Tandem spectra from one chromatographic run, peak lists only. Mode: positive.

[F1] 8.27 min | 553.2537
553.257 100
551.352 26
551.228 7
533.336 7
525.405 15
520.422 8
499.852 11
464.660 8
450.987 10
439.288 11
420.517 9
420.186 8
417.860 7
411.255 11
351.304 8
310.264 9
300.861 8
300.201 7
285.059 9
269.144 7
252.215 7
250.152 8
235.090 10
215.074 9
215.048 8
186.091 10
180.101 7
150.973 10

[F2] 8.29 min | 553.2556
553.256 100
551.492 4
551.357 15
509.231 3
483.261 4
482.277 3
459.783 3
420.178 3
419.171 3
414.948 4
401.940 4
383.171 4
356.862 3
350.931 3
339.289 4
334.954 3
314.249 4
305.828 4
304.204 5
298.043 4
267.189 4
228.145 4
227.061 4
226.946 6
207.151 3
203.134 4
194.056 3
113.132 3

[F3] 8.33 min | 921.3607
919.503 54
876.344 59
876.015 55
855.541 59
845.344 55
801.497 68
790.003 97
721.048 55
649.983 54
649.212 72
540.790 83
507.181 63
487.378 77
463.220 56
430.902 58
417.307 54
405.763 56
402.175 79
371.277 73
338.087 54
322.202 73
306.894 65
296.139 58
294.939 55
275.103 75
265.957 73
226.952 100
217.081 75

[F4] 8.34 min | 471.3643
471.367 100
469.379 8
469.264 9
468.537 5
457.178 6
432.328 8
429.708 6
428.183 6
422.326 5
415.029 7
409.347 6
371.691 7
360.972 6
360.883 6
329.224 8
287.159 6
265.959 6
250.155 6
210.037 7
162.975 5
151.081 7
144.074 8
135.081 5
134.144 6
129.986 6

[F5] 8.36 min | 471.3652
471.366 100
469.215 4
467.539 5
465.278 4
450.238 4
449.023 4
435.292 4
434.266 4
409.049 5
369.086 6
360.885 5
339.263 4
336.932 4
316.167 4
309.283 6
302.129 4
293.211 4
269.954 4
265.956 4
251.138 6
247.067 4
242.921 4
209.051 6
201.072 4
200.962 5
197.982 4
172.060 4
97.087 6

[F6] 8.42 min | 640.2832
640.281 100
638.307 32
637.303 34
606.263 19
566.262 32
566.250 22
566.230 31
565.242 40
562.247 23
540.253 21
539.252 31
538.258 43
537.242 35
521.251 22
519.237 19
509.204 19
504.249 19
503.246 30
502.234 19
493.263 36
492.205 20
476.248 19
466.236 40
407.222 19
321.273 19
319.218 19
191.040 23
95.091 19

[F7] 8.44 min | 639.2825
639.283 100
637.305 73
621.277 23
581.249 33
565.242 23
547.226 12
540.278 10
539.256 9
538.254 21
527.217 9
526.235 8
525.183 21
505.247 8
494.262 13
493.256 15
492.216 10
477.257 8
475.204 10
469.115 14
466.256 17
465.224 8
452.218 11
451.210 13
394.093 18
393.089 20
338.033 12
337.024 34
147.115 12

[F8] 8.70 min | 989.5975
989.594 100
987.553 5
976.353 10
973.451 8
925.430 5
770.870 6
757.396 5
665.385 5
649.144 5
646.808 5
590.957 6
589.047 5
539.276 13
473.326 5
473.167 5
437.196 5
397.208 7
380.024 6
357.053 7
285.149 5
285.122 7
235.102 7
229.146 8
226.951 11
225.016 8
209.048 5
195.088 6
124.128 9

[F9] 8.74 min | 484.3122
484.311 100
482.360 8
482.272 27
481.555 15
481.260 24
451.395 10
442.304 8
427.252 9
426.736 8
413.695 8
389.254 10
388.749 10
373.754 9
317.183 8
294.159 8
293.174 11
292.169 10
268.171 8
264.925 10
261.213 9
258.908 9
239.101 11
216.070 8
195.088 16
164.105 8
151.059 8
138.091 9
98.058 8

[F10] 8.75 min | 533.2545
533.252 100
531.325 10
530.412 15
530.347 10
517.265 10
516.242 25
515.242 51
506.270 8
506.221 9
501.221 13
500.215 12
499.210 6
497.233 6
492.178 7
487.248 7
474.232 8
471.171 11
466.394 8
461.222 7
420.254 6
380.129 7
378.153 7
339.295 6
332.921 6
270.978 6
251.188 7
251.163 6
193.147 6

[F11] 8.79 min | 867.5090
867.507 100
865.617 8
809.872 4
768.434 5
766.427 5
765.441 9
729.853 5
697.375 7
683.373 6
664.383 4
663.366 11
610.360 5
582.342 8
581.321 13
508.289 4
479.111 6
473.309 6
470.158 5
462.863 5
457.900 5
397.186 8
385.100 6
364.085 5
313.088 6
309.161 10
256.158 5
226.967 4
191.086 6

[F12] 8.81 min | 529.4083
529.406 100
527.428 9
527.305 12
526.393 9
515.243 11
514.321 12
504.050 9
471.254 11
469.325 13
448.920 9
439.691 8
433.237 9
417.285 9
407.210 10
393.141 8
391.276 9
377.228 8
358.268 10
327.931 9
326.901 13
304.801 9
293.135 8
281.193 11
271.171 11
226.946 15
184.137 11
165.129 10
129.985 10

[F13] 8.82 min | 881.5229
881.523 100
808.475 2
807.484 2
781.465 3
780.453 5
779.453 12
729.988 2
720.832 1
697.376 8
677.383 3
596.351 6
595.345 16
521.318 2
494.278 2
493.274 2
412.210 2
411.192 1
410.112 2
380.972 2
310.170 2
309.169 5
277.285 2
213.154 2
211.079 2
196.062 2
193.072 2
185.117 1
167.107 4

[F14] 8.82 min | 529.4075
529.405 100
527.339 4
527.298 5
526.279 7
515.279 5
515.245 6
496.306 5
486.195 5
455.761 4
450.174 6
449.756 5
394.891 5
393.204 12
375.252 4
353.702 6
327.921 4
326.124 5
320.884 5
311.695 5
259.992 4
255.137 4
226.948 5
214.161 4
207.119 5
194.935 5

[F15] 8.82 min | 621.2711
621.268 100
619.406 9
617.432 9
603.261 14
547.233 9
531.226 12
529.222 16
520.238 14
519.247 8
513.227 12
504.923 8
503.247 10
502.231 21
501.231 10
489.212 10
488.213 14
488.141 9
487.204 13
485.217 10
476.200 13
475.215 13
313.074 9
303.108 8
260.206 14
251.112 8
152.070 8
135.005 8
126.092 8

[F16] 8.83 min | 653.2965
653.297 100
651.402 10
649.451 10
635.354 10
635.283 29
589.232 20
565.289 10
563.250 12
562.253 30
561.248 88
559.140 9
545.227 10
534.231 11
533.253 16
533.210 9
519.263 10
516.224 12
501.204 10
489.215 10
488.190 10
476.228 14
461.194 10
450.905 11
367.359 9
288.918 10
241.133 13
239.079 11
213.230 10

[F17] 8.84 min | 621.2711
621.270 100
619.345 8
619.303 14
561.258 9
557.214 12
540.203 14
529.223 27
519.222 12
516.200 11
514.231 8
513.222 8
504.243 7
503.230 16
502.227 14
501.237 11
489.219 12
488.213 7
487.211 11
477.227 7
475.216 15
428.197 8
416.899 8
338.247 9
280.893 8
267.100 7
263.166 9
202.134 8
133.106 10

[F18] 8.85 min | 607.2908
607.289 100
605.408 16
578.234 9
573.825 10
571.458 9
536.268 12
535.267 20
534.257 26
533.249 20
520.928 12
520.241 9
506.260 10
506.223 9
505.230 10
460.222 19
434.249 9
377.333 9
347.126 12
336.927 9
301.229 12
284.289 9
273.096 9
265.971 12
258.895 10
237.126 9
215.138 8
173.079 9
167.107 11

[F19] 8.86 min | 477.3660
477.365 100
475.345 10
475.251 8
462.696 8
459.273 10
447.880 7
446.297 10
441.755 9
440.184 8
437.328 7
396.245 8
382.445 8
380.203 8
351.217 9
340.241 7
337.069 8
325.223 7
301.208 9
245.115 8
239.126 7
221.146 9
203.046 7
198.110 8
184.008 7
152.070 8
137.038 9
136.112 10
93.068 8

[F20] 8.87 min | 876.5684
876.559 23
807.481 9
780.456 31
779.453 81
723.426 6
698.374 16
697.376 54
677.382 12
596.346 17
595.344 100
567.307 15
521.312 23
494.280 6
493.278 39
471.285 7
419.238 8
411.199 27
337.161 7
310.168 7
309.165 32
226.959 8
213.147 7
185.119 8
168.114 7
167.107 10
149.098 7
125.020 9
121.102 8

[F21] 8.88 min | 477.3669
477.366 100
475.798 4
475.362 5
475.279 6
475.130 4
463.339 4
460.290 4
459.291 5
441.262 4
433.230 4
410.729 4
346.122 4
341.101 4
302.876 5
284.286 6
275.274 4
239.126 4
178.114 6
177.101 4
142.093 4
137.075 7
113.028 4

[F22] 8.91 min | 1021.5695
1021.571 100
622.716 4
608.883 5
573.249 5
571.244 7
541.275 8
540.272 8
539.274 23
538.272 6
525.509 4
507.298 7
506.294 7
505.285 11
488.255 4
474.313 12
473.313 19
467.276 7
427.253 4
398.158 6
366.189 4
353.246 4
341.241 4
314.157 4
273.178 5
226.954 9
217.142 4
190.125 6
158.966 4

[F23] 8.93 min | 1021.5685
1021.570 100
1013.848 9
820.951 9
584.011 9
572.265 8
571.269 11
541.268 11
540.271 23
539.274 30
531.159 9
506.287 16
505.289 12
487.275 9
483.383 9
474.322 9
448.125 8
398.305 9
362.937 10
341.223 8
334.233 9
266.150 9
265.130 10
260.198 9
226.951 11
217.146 18
135.007 10
132.906 8
120.038 8

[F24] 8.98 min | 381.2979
381.299 100
379.210 7
377.784 4
365.058 7
356.943 6
335.871 6
319.840 5
314.971 8
311.126 5
292.216 6
255.092 6
227.096 6
186.073 5
180.125 6
156.976 5
109.104 17

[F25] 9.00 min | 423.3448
423.344 100
421.221 10
421.136 7
420.764 6
420.731 6
420.272 5
419.744 5
407.391 5
403.204 5
399.015 5
381.299 6
378.826 5
354.848 4
354.290 4
341.160 4
322.983 4
309.202 6
295.190 5
288.917 7
288.185 6
264.074 5
251.232 5
239.156 6
224.086 4
218.923 5
187.139 5
185.006 6
169.104 6

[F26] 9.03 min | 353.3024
353.304 100
351.277 5
337.143 4
331.301 6
316.836 6
313.301 6
312.156 5
301.209 6
296.300 4
294.859 5
283.913 5
248.053 5
237.221 6
228.232 6
226.943 4
225.259 5
203.012 5
187.058 6
162.092 5
153.123 4
150.140 4

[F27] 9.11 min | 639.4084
639.408 100
579.441 28
569.320 41
568.313 28
563.259 23
562.264 25
553.279 52
552.283 42
537.247 41
535.266 28
533.217 26
523.244 23
507.283 35
503.346 24
503.243 25
479.199 33
465.223 59
452.216 37
450.293 27
420.227 25
401.205 23
357.139 23
310.186 23
222.038 25
182.040 26
158.962 27
156.931 25
128.953 23

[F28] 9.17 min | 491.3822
491.382 100
489.392 8
489.260 5
488.441 6
488.340 6
461.798 5
442.208 5
419.346 6
367.177 6
361.281 6
354.025 7
333.103 6
315.241 6
270.317 7
253.877 6
242.099 7
226.950 5
178.010 5
130.090 6
121.103 7
120.984 8

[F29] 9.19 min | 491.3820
491.382 100
489.321 3
488.824 2
488.371 3
454.335 3
445.882 2
445.390 3
373.308 3
356.909 3
329.357 3
321.134 3
310.846 2
288.923 5
284.266 2
273.221 2
227.141 4
216.928 3
196.922 2
180.077 3

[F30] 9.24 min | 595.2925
595.291 100
578.285 10
577.282 10
567.298 6
566.289 7
559.268 3
551.301 13
550.285 6
549.283 13
533.303 2
524.310 5
523.309 7
523.265 5
522.299 4
521.290 3
521.250 2
504.241 4
503.237 4
494.261 3
477.310 2
477.269 3
477.226 3
476.218 5
475.246 3
465.228 5
450.238 3
435.213 2
421.227 3

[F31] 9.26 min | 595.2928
595.292 100
578.279 5
577.278 13
568.292 6
567.286 6
566.289 4
559.268 3
552.303 5
551.297 12
550.287 7
549.284 14
524.309 6
523.309 11
521.252 2
504.238 3
503.244 5
494.260 4
489.230 3
478.260 2
477.220 3
476.220 8
465.223 4
451.241 3
450.241 3
435.210 3
422.242 4
421.239 2
226.955 3

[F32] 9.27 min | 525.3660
525.367 70
523.601 62
523.410 7
523.334 7
523.262 7
522.679 6
522.596 100
522.538 7
522.385 7
507.820 7
483.352 6
459.794 10
440.201 7
437.145 6
435.030 8
417.236 7
354.271 8
317.123 8
267.243 8
256.962 7
203.063 6
197.058 8
133.085 7

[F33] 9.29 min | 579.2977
579.297 100
577.391 2
563.326 2
562.287 7
561.286 17
552.270 2
551.260 3
549.261 1
534.249 3
533.250 6
488.248 1
487.244 2
477.259 3
476.257 3
473.225 2
464.215 2
463.210 3
462.237 2
461.234 5
460.223 7
450.248 2
449.231 2
441.303 2
433.237 2
422.253 2
421.234 2
417.220 1
407.225 2

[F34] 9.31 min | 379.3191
379.316 100
377.336 6
377.301 6
377.173 7
377.135 6
377.077 5
376.273 8
365.332 6
344.346 8
337.343 6
313.200 7
310.905 5
274.135 8
248.903 6
237.146 6
226.949 6
107.969 8

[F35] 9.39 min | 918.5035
918.495 100
916.515 20
805.443 26
804.453 25
803.434 29
790.074 24
751.464 22
722.328 22
642.835 21
632.337 21
628.319 20
627.412 26
622.317 20
620.199 25
573.772 20
563.293 21
561.302 27
553.258 25
522.325 21
509.759 21
489.227 20
430.280 23
380.315 21
362.935 28
265.964 24
255.146 20
243.935 30
226.953 49

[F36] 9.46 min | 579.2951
579.295 100
577.411 9
577.279 42
576.876 10
562.294 29
561.283 42
550.865 8
550.282 11
537.747 10
534.251 15
533.249 13
530.338 8
522.255 8
508.287 9
507.238 8
496.240 10
488.216 8
483.395 9
461.236 13
446.247 10
434.208 12
433.238 19
431.260 8
421.241 13
341.921 10
315.138 9
313.152 8
263.043 8

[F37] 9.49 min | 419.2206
419.218 100
417.362 12
417.199 9
417.110 12
375.209 12
348.670 11
338.173 9
329.681 9
311.098 9
280.120 17
278.098 20
275.161 9
264.170 12
263.152 9
247.155 9
218.102 11
212.237 11
206.101 16
204.093 11
200.143 8
195.099 14
180.086 9
178.068 10
165.062 12
151.058 12
149.023 11
139.044 9
138.037 16

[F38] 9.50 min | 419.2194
419.218 100
408.883 8
407.367 8
401.300 8
349.185 12
335.230 8
318.119 11
280.124 16
279.197 8
278.103 18
264.165 8
263.157 13
252.087 10
236.186 9
232.120 8
231.869 9
226.951 11
215.167 9
204.091 10
190.069 8
182.002 10
180.087 9
165.057 8
149.020 10
146.981 9
139.040 10
138.038 13
117.073 9

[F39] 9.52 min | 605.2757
605.276 100
603.404 3
602.360 4
560.235 5
559.233 10
541.222 4
533.251 4
532.247 4
531.237 12
517.249 3
516.254 8
515.247 9
514.238 4
506.259 4
505.257 4
504.250 3
503.241 3
490.237 3
487.240 5
487.206 5
486.203 8
485.232 6
477.291 4
477.248 3
476.237 5
458.246 3
445.234 3
401.927 3

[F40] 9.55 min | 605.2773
605.275 100
576.216 4
560.243 10
559.237 13
534.247 5
533.264 6
532.236 4
531.244 9
522.451 4
516.245 8
515.241 20
513.239 4
504.242 5
503.250 5
500.210 5
499.217 6
489.218 4
487.220 6
486.226 6
486.194 5
485.231 9
477.230 4
460.230 5
459.270 4
448.268 4
444.229 7
265.964 4
207.130 4

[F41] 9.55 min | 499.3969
499.398 100
497.574 5
497.274 4
496.569 4
463.278 6
456.373 5
454.856 5
399.230 5
386.864 5
362.928 4
320.864 6
319.214 5
303.895 7
302.166 5
294.933 10
255.070 5
229.002 6
227.951 6
226.954 10
220.067 5
215.129 5
161.133 5
158.964 5
154.035 5

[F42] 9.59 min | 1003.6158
872.250 2
790.185 2
757.888 2
728.795 3
720.318 3
662.282 3
661.289 12
661.017 3
660.720 2
660.286 43
659.282 100
614.244 4
587.482 2
585.236 4
570.030 2
555.231 2
549.277 2
507.326 2
440.079 3
422.239 2
387.087 3
369.299 2
362.920 3
249.924 2
236.137 2
226.949 3
195.065 2
129.988 3

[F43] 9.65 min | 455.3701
455.371 100
453.681 7
453.315 6
453.241 8
441.420 9
419.259 10
413.349 8
345.300 7
305.186 7
291.233 6
273.256 6
184.887 5
103.037 9

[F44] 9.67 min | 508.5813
508.581 100
505.535 4
495.388 4
490.554 5
470.395 5
470.343 7
465.373 10
463.806 4
439.136 5
438.227 4
437.232 5
435.228 5
399.329 4
386.124 4
380.203 4
375.934 6
371.164 6
327.218 8
293.111 4
285.925 4
247.210 4
229.056 5
200.000 5
188.102 5

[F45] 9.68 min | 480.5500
480.548 100
478.275 9
445.801 6
441.287 8
438.340 6
437.228 6
430.987 7
420.221 7
411.988 8
409.322 6
398.963 8
345.230 7
314.255 11
312.292 7
311.296 12
291.271 7
288.928 8
273.902 9
254.136 8
215.100 7
174.054 9
145.103 6
133.085 7
127.144 6

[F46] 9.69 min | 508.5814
508.581 100
506.328 5
502.730 5
499.353 6
467.383 5
466.359 5
464.269 5
449.393 6
445.814 6
441.283 7
438.165 5
437.235 9
421.210 5
405.406 5
382.858 5
369.881 5
333.080 5
330.843 5
321.234 5
283.176 6
270.320 5
256.267 7
254.286 5
233.092 5
226.956 8
219.067 7
166.095 6
133.085 5

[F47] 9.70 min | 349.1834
349.182 100
347.201 8
347.137 5
331.256 6
318.170 10
303.201 7
249.183 8
247.145 7
221.084 6
129.988 6
103.985 7

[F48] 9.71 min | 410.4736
410.471 100
392.329 7
381.329 9
379.796 7
362.284 8
352.278 6
335.198 7
330.246 7
321.276 8
292.260 7
287.078 9
245.056 9
243.053 6
189.108 9
166.123 11
158.967 7
147.119 7
109.085 8

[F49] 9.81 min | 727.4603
727.456 100
724.462 9
702.883 8
667.429 8
641.286 9
640.032 8
627.421 8
604.728 8
537.239 8
535.263 9
524.818 8
472.902 8
453.876 8
446.099 8
441.326 9
431.177 8
411.333 8
388.855 8
385.233 9
320.926 8
320.862 8
290.910 11
257.070 9
235.129 9
226.948 17
200.955 8
158.960 8
109.112 8

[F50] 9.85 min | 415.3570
415.357 100
413.322 9
413.260 8
413.189 6
412.475 9
412.351 6
397.385 6
397.342 6
394.389 6
379.340 7
356.304 6
252.192 8
242.917 7
240.908 8
229.164 9
227.177 7
217.154 6
199.145 11
187.148 8
187.109 6
185.130 6
175.116 10
174.136 6
165.162 6
161.100 7
153.815 6
149.103 8
133.083 6

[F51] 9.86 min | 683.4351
683.435 100
681.421 9
681.379 9
681.337 9
651.890 8
649.001 11
624.519 7
622.124 9
614.349 8
544.427 8
468.355 7
445.305 9
430.950 11
419.760 11
409.036 11
398.915 7
362.928 11
346.792 7
320.862 7
315.056 7
306.886 9
269.954 10
265.090 10
257.086 10
231.981 11
226.952 8
209.042 10
129.983 8

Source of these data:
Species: Cyanobacteria
Acquired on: maXis
Preparation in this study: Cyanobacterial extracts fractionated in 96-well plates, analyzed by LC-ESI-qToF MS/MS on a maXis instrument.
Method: LC-ESI-qToF MS/MS, maXis
Data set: Cyanobacteria
Repository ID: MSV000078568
